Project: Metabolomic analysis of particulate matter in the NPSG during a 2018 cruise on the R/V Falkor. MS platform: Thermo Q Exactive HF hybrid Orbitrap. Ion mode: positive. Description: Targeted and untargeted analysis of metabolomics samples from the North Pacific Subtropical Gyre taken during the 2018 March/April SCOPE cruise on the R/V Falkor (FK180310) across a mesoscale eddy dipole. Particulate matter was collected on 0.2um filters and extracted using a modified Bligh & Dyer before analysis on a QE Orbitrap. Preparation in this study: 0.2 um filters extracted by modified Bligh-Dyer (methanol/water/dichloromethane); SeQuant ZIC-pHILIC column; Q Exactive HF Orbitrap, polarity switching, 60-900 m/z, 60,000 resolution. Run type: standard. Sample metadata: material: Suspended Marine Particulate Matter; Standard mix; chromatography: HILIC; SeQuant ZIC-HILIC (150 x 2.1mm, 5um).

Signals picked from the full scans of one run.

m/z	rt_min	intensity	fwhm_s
128.071	10.91	5.8e4	54
283.154	10.91	5.7e4	10
258.134	10.91	5.3e4	12
276.181	10.91	5.2e4	6
135.081	10.91	5.2e4	18
137.082	10.91	5.1e4	6
285.170	10.91	5.1e4	6
223.133	10.91	5.0e4	25
172.116	10.91	4.9e4	19
90.055	10.93	2.2e5	14
156.102	10.93	5.3e4	12
278.211	10.93	4.4e4	9
86.072	10.94	4.2e4	5
96.081	10.94	4.1e4	20
312.017	10.94	4.0e4	11
75.100	10.96	4.5e4	18
183.032	10.97	1.3e5	25
150.091	10.97	4.8e4	44
121.068	10.99	2.4e5	5
72.045	10.99	5.0e4	12
204.123	11.00	2.0e5	16
376.233	11.00	6.5e4	13
269.035	11.00	5.1e4	52
399.970	11.00	4.7e4	13
133.061	11.02	1.1e5	12
210.081	11.02	1.0e5	13
263.106	11.02	7.0e4	7
244.154	11.02	5.1e4	50
93.041	11.02	5.0e4	27
119.069	11.02	4.4e4	16
169.134	11.02	4.1e4	24
331.962	11.02	3.8e4	18
140.021	11.03	1.5e5	248
140.067	11.03	8.8e4	149
328.978	11.03	8.2e4	139
87.045	11.03	7.1e4	14
187.097	11.03	6.2e4	123
264.144	11.03	5.6e4	17
255.159	11.03	5.4e4	166
396.125	11.03	5.0e4	5
324.202	11.03	4.9e4	40
289.000	11.03	4.3e4	18
199.180	11.03	3.8e4	8
350.017	11.05	9.3e4	112
189.076	11.05	4.6e4	19
216.123	11.06	1.6e5	14
542.940	11.06	1.0e5	78
647.883	11.06	5.3e4	28
648.885	11.06	4.7e4	22
223.063	11.08	8.0e4	12
227.309	11.08	5.4e4	16
253.143	11.08	5.2e4	27
330.965	11.08	4.5e4	10
177.127	11.08	4.4e4	41
89.060	11.08	4.4e4	17
276.181	11.08	4.1e4	9
172.097	11.09	4.1e4	7
285.170	11.11	4.6e4	8
395.008	11.11	4.3e4	10
329.964	11.12	1.1e5	131
226.180	11.12	6.1e4	88
129.091	11.12	5.0e4	12
74.033	11.12	4.8e4	15
85.077	11.12	4.1e4	14
241.107	11.12	3.8e4	10
241.004	11.14	4.8e4	22
336.326	11.14	4.1e4	5
90.526	11.17	6.2e4	27
111.067	11.17	4.5e4	50
118.061	11.18	1.8e5	10
397.972	11.18	1.5e5	219
502.916	11.18	8.0e4	166
131.070	11.18	4.4e4	14
151.075	11.18	4.0e4	9
271.008	11.20	2.8e5	244
182.045	11.20	9.5e4	78
318.112	11.20	9.3e4	93
370.963	11.20	6.2e4	49
215.164	11.20	6.1e4	112
227.024	11.20	5.8e4	31
248.095	11.20	5.6e4	9
628.909	11.20	5.1e4	14
97.001	11.20	4.1e4	79
135.117	11.20	4.0e4	6
98.978	11.21	8.9e4	26
218.003	11.21	7.3e4	79
136.112	11.21	4.8e4	47
135.081	11.21	4.6e4	25
157.074	11.21	4.1e4	11
232.155	11.23	4.9e4	8
180.062	11.24	9.4e4	14
115.095	11.26	3.8e4	13
105.111	11.27	5.6e4	24
106.050	11.29	1.3e5	14
76.040	11.29	8.5e4	13
86.072	11.29	4.2e4	7
202.040	11.30	6.5e4	72
161.013	11.30	4.9e4	12
274.274	11.30	4.5e4	56
166.082	11.30	4.3e4	7
60.058	11.30	3.9e4	5
285.170	11.30	3.8e4	7
112.087	11.32	5.9e4	13
496.918	11.32	5.2e4	22
649.883	11.32	4.9e4	26
482.938	11.32	4.8e4	10
137.984	11.32	4.5e4	20
153.074	11.32	4.4e4	11
142.048	11.33	7.2e4	132
544.939	11.33	6.8e4	35
115.059	11.33	6.1e4	62
129.091	11.33	4.3e4	33
398.968	11.35	1.2e5	129
498.951	11.35	1.2e5	197
501.914	11.35	1.2e5	238
167.061	11.35	6.0e4	83
151.098	11.35	5.4e4	28
223.097	11.35	4.9e4	28
202.180	11.35	4.6e4	13
234.918	11.35	4.5e4	33
264.144	11.35	4.3e4	30
240.998	11.36	1.6e5	208
306.191	11.36	6.7e4	112
232.154	11.36	5.2e4	8
211.096	11.36	5.0e4	10
229.016	11.36	4.9e4	174
227.305	11.36	4.1e4	13
267.159	11.36	4.0e4	23
255.123	11.38	5.1e4	23
60.058	11.38	5.0e4	10
352.014	11.38	4.3e4	16
503.912	11.39	7.9e4	124
350.217	11.39	4.6e4	15
102.128	11.39	4.4e4	17
266.123	11.41	1.4e5	15
76.076	11.41	1.2e5	44
136.087	11.41	4.7e4	46
163.075	11.41	4.6e4	13
243.016	11.42	1.3e5	166
438.998	11.42	1.3e5	169
216.063	11.42	8.0e4	14
74.531	11.42	6.2e4	56
83.039	11.42	5.2e4	23
152.107	11.42	4.9e4	9
285.030	11.42	4.8e4	17
199.006	11.44	2.0e5	186
147.984	11.44	1.4e5	443
180.102	11.44	4.9e4	29
213.149	11.44	4.7e4	66
237.148	11.44	4.5e4	14
246.156	11.45	6.0e4	19
152.128	11.45	5.7e4	36
312.016	11.45	5.3e4	19
209.117	11.45	5.3e4	48
186.112	11.45	5.2e4	66
192.138	11.45	4.5e4	27
301.165	11.45	4.2e4	10
201.123	11.47	1.2e5	50
284.988	11.47	1.1e5	236
437.997	11.48	2.4e5	131
416.978	11.48	8.0e4	93
399.970	11.48	6.0e4	64
225.038	11.48	5.4e4	44
149.096	11.48	5.3e4	33
150.091	11.48	5.2e4	16
184.057	11.48	4.5e4	40
74.033	11.48	4.4e4	13
246.134	11.48	3.9e4	30
352.980	11.49	1.9e5	243
394.007	11.49	9.5e4	147
232.984	11.49	9.3e4	185
140.082	11.49	6.9e4	44
197.154	11.49	4.7e4	19
270.011	11.51	2.7e5	245
454.961	11.51	1.0e5	237
143.011	11.51	9.6e4	21
330.965	11.51	5.2e4	17
151.075	11.51	4.4e4	28
122.940	11.51	4.3e4	93
176.103	11.53	1.6e5	13
159.076	11.53	1.2e5	13
190.071	11.53	5.2e4	9
253.144	11.53	5.1e4	8
351.018	11.53	4.3e4	18
241.004	11.53	4.0e4	13
370.991	11.54	7.1e4	156
285.974	11.54	5.4e4	39
149.060	11.54	3.9e4	20
183.032	11.56	1.1e5	31
146.129	11.56	5.0e4	18
87.056	11.56	4.6e4	15
175.071	11.57	1.8e5	11
267.977	11.57	5.2e4	14
169.050	11.57	5.0e4	30
112.087	11.57	4.6e4	24
202.108	11.57	4.5e4	33
276.181	11.57	4.4e4	23
202.180	11.57	4.3e4	12
89.060	11.59	5.3e4	23
60.058	11.59	5.2e4	9
90.055	11.59	4.0e4	13
396.005	11.60	4.5e4	17
229.067	11.62	8.1e4	12
458.218	11.62	7.4e4	9
416.051	11.62	6.4e4	23
227.024	11.62	5.5e4	51
271.154	11.62	5.4e4	30
364.233	11.62	4.6e4	22
234.072	11.62	4.5e4	4
117.102	11.62	4.1e4	22
126.078	11.62	4.0e4	5
496.918	11.62	3.9e4	7
336.053	11.63	7.6e4	13
354.059	11.63	6.5e4	7
213.054	11.63	6.4e4	10
171.959	11.63	5.2e4	64
272.009	11.63	4.8e4	41
280.999	11.65	6.7e4	46
136.112	11.65	4.1e4	13
336.326	11.65	4.0e4	29
102.055	11.66	2.2e5	13
292.063	11.66	1.6e5	9
357.027	11.66	6.4e4	9
215.164	11.66	5.7e4	37
233.038	11.66	4.3e4	11
102.128	11.66	4.3e4	9
396.970	11.67	2.4e5	244
131.053	11.67	7.0e4	11
254.081	11.67	6.5e4	8
156.102	11.67	5.8e4	59
253.085	11.67	5.6e4	9
171.076	11.67	5.6e4	7
96.045	11.67	5.3e4	46
206.078	11.67	5.2e4	13
227.034	11.67	5.0e4	11
117.091	11.67	4.7e4	23
97.040	11.67	4.6e4	91
153.074	11.67	4.6e4	22
354.940	11.67	4.5e4	5
350.054	11.67	4.2e4	5
108.081	11.67	3.8e4	18
315.999	11.69	8.6e4	179
327.001	11.69	6.6e4	86
289.000	11.69	5.4e4	58
239.128	11.69	5.3e4	46
255.123	11.69	5.1e4	16
152.047	11.69	4.7e4	20
169.050	11.69	4.7e4	5
169.134	11.69	4.6e4	13
151.098	11.69	4.5e4	17
259.031	11.71	2.2e5	12
480.940	11.71	6.0e4	93
382.065	11.71	5.6e4	14
74.033	11.71	4.5e4	6
350.217	11.71	4.0e4	17
372.190	11.72	2.9e5	12
95.049	11.72	6.9e4	31
371.187	11.72	5.6e4	6
199.181	11.72	4.9e4	8
341.039	11.72	4.5e4	9
336.096	11.74	1.4e5	10
360.150	11.74	5.1e4	14
191.957	11.74	4.4e4	5
418.160	11.75	1.2e5	14
455.962	11.75	5.3e4	79
198.996	11.75	4.9e4	31
174.113	11.75	4.2e4	18
161.096	11.75	4.2e4	34
83.018	11.77	1.1e5	40
86.072	11.77	5.4e4	70
285.975	11.77	4.9e4	4
352.014	11.77	4.1e4	11
331.962	11.78	5.1e4	40
119.069	11.78	4.4e4	13
163.075	11.78	4.1e4	13
187.144	11.78	4.0e4	13
163.098	11.78	3.9e4	23
98.060	11.81	5.0e4	162
135.081	11.81	4.1e4	10
223.097	11.81	3.8e4	48
278.212	11.82	5.3e4	31
395.008	11.82	4.9e4	16
186.160	11.82	4.6e4	57
137.984	11.82	4.2e4	20
203.037	11.82	4.0e4	6
136.112	11.82	3.9e4	5
121.068	11.84	1.1e5	19
144.066	11.84	5.0e4	7
241.004	11.84	4.2e4	26
364.233	11.84	4.0e4	42
308.990	11.86	1.5e5	221
143.003	11.86	6.6e4	30
149.082	11.86	5.2e4	70
440.996	11.86	4.5e4	9
271.974	11.86	3.9e4	37
162.076	11.87	9.9e4	13
396.005	11.87	5.2e4	12
269.035	11.87	5.0e4	141
285.170	11.87	4.1e4	11
85.077	11.89	5.6e4	51
126.078	11.89	4.7e4	16
169.134	11.89	4.1e4	8
139.087	11.89	3.8e4	12
198.040	11.90	2.4e5	54
354.978	11.90	9.1e4	44
218.139	11.90	3.9e4	14
98.995	11.92	7.8e4	198
649.883	11.92	5.0e4	25
648.885	11.92	4.4e4	22
101.108	11.93	3.8e4	6
115.123	11.95	6.1e4	167
312.016	11.95	5.4e4	71
396.037	11.95	4.9e4	132
128.071	11.95	3.7e4	36
132.966	11.96	7.8e4	32
88.040	11.98	6.7e4	17
74.033	11.98	4.5e4	12
151.075	11.98	4.5e4	22
149.060	11.98	4.0e4	33
152.128	11.99	5.3e4	148
89.060	11.99	4.9e4	21
313.143	11.99	4.2e4	23
197.154	11.99	4.1e4	6
134.045	12.01	2.5e5	13
197.041	12.01	7.8e4	14
264.090	12.01	5.3e4	12
283.154	12.01	4.1e4	53
354.940	12.02	4.4e4	19
199.180	12.02	3.9e4	9
238.067	12.04	5.4e4	9
352.015	12.04	4.4e4	20
169.050	12.04	4.2e4	19
279.001	12.05	1.1e5	168
128.071	12.05	5.0e4	71
161.013	12.05	4.7e4	70
192.138	12.05	4.4e4	14
174.113	12.05	3.7e4	11
95.546	12.07	1.2e5	176
253.143	12.07	5.9e4	36
149.082	12.07	5.0e4	122
256.263	12.07	4.7e4	13
104.908	12.07	4.3e4	31
183.032	12.08	1.2e5	26
129.091	12.08	4.3e4	18
199.992	12.10	4.3e4	31
168.102	12.10	3.9e4	29
259.008	12.10	3.9e4	9
216.005	12.11	1.7e5	80
236.113	12.11	7.4e4	16
119.036	12.11	5.3e4	150
277.199	12.11	4.7e4	22
213.149	12.11	4.3e4	7
198.996	12.11	4.1e4	40
126.035	12.13	8.7e4	247
275.135	12.13	7.4e4	14
178.083	12.13	5.8e4	173
285.974	12.13	5.0e4	85
271.154	12.16	4.7e4	26
166.082	12.16	4.1e4	25
395.008	12.16	4.1e4	5
211.096	12.16	3.8e4	15
647.883	12.17	5.5e4	58
158.154	12.17	4.5e4	24
272.009	12.17	4.1e4	7
354.940	12.19	4.8e4	13
223.133	12.19	4.4e4	10
151.123	12.19	4.3e4	89
213.149	12.22	5.0e4	44
135.117	12.22	3.8e4	7
60.058	12.23	5.4e4	32
136.112	12.23	4.6e4	81
135.081	12.23	4.5e4	25
180.102	12.23	4.0e4	40
160.012	12.25	3.1e5	244
331.962	12.25	5.4e4	11
199.181	12.25	5.2e4	6
112.062	12.25	4.0e4	14
192.954	12.25	3.8e4	33
350.217	12.26	4.3e4	36
96.045	12.28	4.3e4	25
187.144	12.32	6.9e4	14
370.963	12.32	6.6e4	71
130.933	12.32	5.4e4	58
186.055	12.32	4.9e4	14
187.097	12.32	4.5e4	50
96.081	12.32	4.0e4	43
203.037	12.32	3.8e4	16
313.143	12.32	3.8e4	11
227.082	12.34	1.2e5	12
60.058	12.34	7.0e4	11
74.033	12.34	5.6e4	60
227.306	12.34	5.3e4	44
267.061	12.34	5.0e4	11
223.057	12.34	4.5e4	14
255.123	12.34	4.1e4	67
97.001	12.34	4.0e4	11
174.113	12.34	4.0e4	10
118.035	12.35	3.1e5	165
367.094	12.37	1.8e5	48
324.202	12.37	5.4e4	89
